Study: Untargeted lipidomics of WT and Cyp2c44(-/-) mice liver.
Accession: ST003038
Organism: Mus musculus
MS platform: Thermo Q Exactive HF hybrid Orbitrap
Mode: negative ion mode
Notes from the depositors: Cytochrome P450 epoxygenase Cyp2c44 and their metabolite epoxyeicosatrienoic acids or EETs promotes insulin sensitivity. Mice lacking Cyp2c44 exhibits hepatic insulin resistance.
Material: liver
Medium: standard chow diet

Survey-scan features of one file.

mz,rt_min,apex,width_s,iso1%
579.303,1.62,5.0e5,19,-
537.256,1.62,4.7e5,19,-
365.101,1.62,4.7e5,15,-
283.156,1.62,4.6e5,14,-
551.308,1.62,4.0e5,28,-
425.160,1.62,3.0e5,9,-
223.098,1.64,9.2e5,8,-
409.164,1.64,6.4e5,11,-
411.203,1.64,4.2e5,25,-
455.229,1.64,4.1e5,25,-
437.159,1.64,3.8e5,14,-
347.208,1.64,3.6e5,16,-
369.193,1.64,3.5e5,25,-
595.298,1.64,3.3e5,22,-
395.149,1.64,2.9e5,12,-
635.329,1.64,2.9e5,24,-
421.164,1.64,2.8e5,11,-
397.165,1.64,2.8e5,13,-
483.202,1.64,2.7e5,9,-
493.301,1.64,2.6e5,6,-
424.183,1.64,2.3e5,5,-
653.341,1.64,1.8e5,8,-
201.114,1.66,1.7e6,6,-
431.229,1.66,1.2e6,19,-
505.266,1.66,1.2e6,18,27
359.208,1.66,6.4e5,15,-
459.261,1.66,4.1e5,31,-
423.181,1.66,3.3e5,15,-
436.183,1.66,2.8e5,9,-
637.345,1.66,2.7e5,13,-
450.200,1.66,2.6e5,16,-
510.221,1.66,2.4e5,8,-
452.178,1.66,2.1e5,6,-
581.319,1.66,2.0e5,9,-
435.144,1.66,2.0e5,8,-
317.177,1.68,7.6e5,5,-
389.198,1.68,7.3e5,5,-
563.308,1.68,5.6e5,22,33
467.207,1.68,4.7e5,9,-
423.144,1.68,4.4e5,13,-
215.129,1.68,3.7e5,12,-
226.967,1.68,3.3e5,52,-
361.224,1.68,3.1e5,18,-
255.161,1.68,3.0e5,14,-
381.193,1.68,2.9e5,15,-
297.172,1.68,2.6e5,25,-
506.225,1.68,2.1e5,17,-
474.201,1.68,1.7e5,8,-
578.287,1.68,1.6e5,24,-
543.263,1.70,1.0e6,5,-
489.271,1.70,7.6e5,24,27
515.268,1.70,5.6e5,6,-
239.129,1.70,4.8e5,18,-
417.250,1.70,4.1e5,18,-
494.225,1.70,3.7e5,11,-
285.171,1.70,3.7e5,9,-
450.163,1.70,3.7e5,5,-
480.209,1.70,3.1e5,11,-
531.299,1.70,3.1e5,5,-
453.191,1.70,3.1e5,13,-
492.209,1.70,3.0e5,16,-
525.251,1.70,2.9e5,9,-
552.268,1.70,2.8e5,13,-
508.205,1.70,2.7e5,10,-
287.187,1.70,2.6e5,9,-
550.253,1.70,2.6e5,16,-
522.220,1.70,2.4e5,14,-
536.236,1.70,2.1e5,13,-
495.203,1.70,2.0e5,16,-
207.103,1.70,2.0e5,26,-
494.270,1.70,2.0e5,12,-
490.194,1.70,1.9e5,10,-
518.225,1.70,1.7e5,16,-
465.193,1.72,4.7e5,15,-
457.245,1.72,4.1e5,34,-
457.226,1.72,3.5e5,5,-
393.169,1.72,3.5e5,9,-
481.187,1.72,3.4e5,13,-
381.158,1.72,3.1e5,10,-
482.190,1.72,2.4e5,7,-
419.266,1.72,2.2e5,19,-
462.201,1.72,2.0e5,10,-
231.932,1.72,2.0e5,28,-
437.218,1.72,1.9e5,22,-
534.221,1.72,1.9e5,18,-
496.206,1.72,1.8e5,7,-
379.154,1.72,1.8e5,13,-
353.198,1.72,1.7e5,5,-
214.970,1.72,1.7e5,26,-
507.202,1.72,1.6e5,7,-
235.927,1.72,1.6e5,50,-
313.121,1.74,9.5e5,8,-
241.145,1.74,7.5e5,7,-
401.219,1.74,7.4e5,23,22
423.203,1.74,5.8e5,22,25
403.235,1.74,5.3e5,21,-
315.182,1.74,5.2e5,21,-
407.149,1.74,3.6e5,14,-
363.240,1.74,2.8e5,5,-
451.212,1.74,2.6e5,8,-
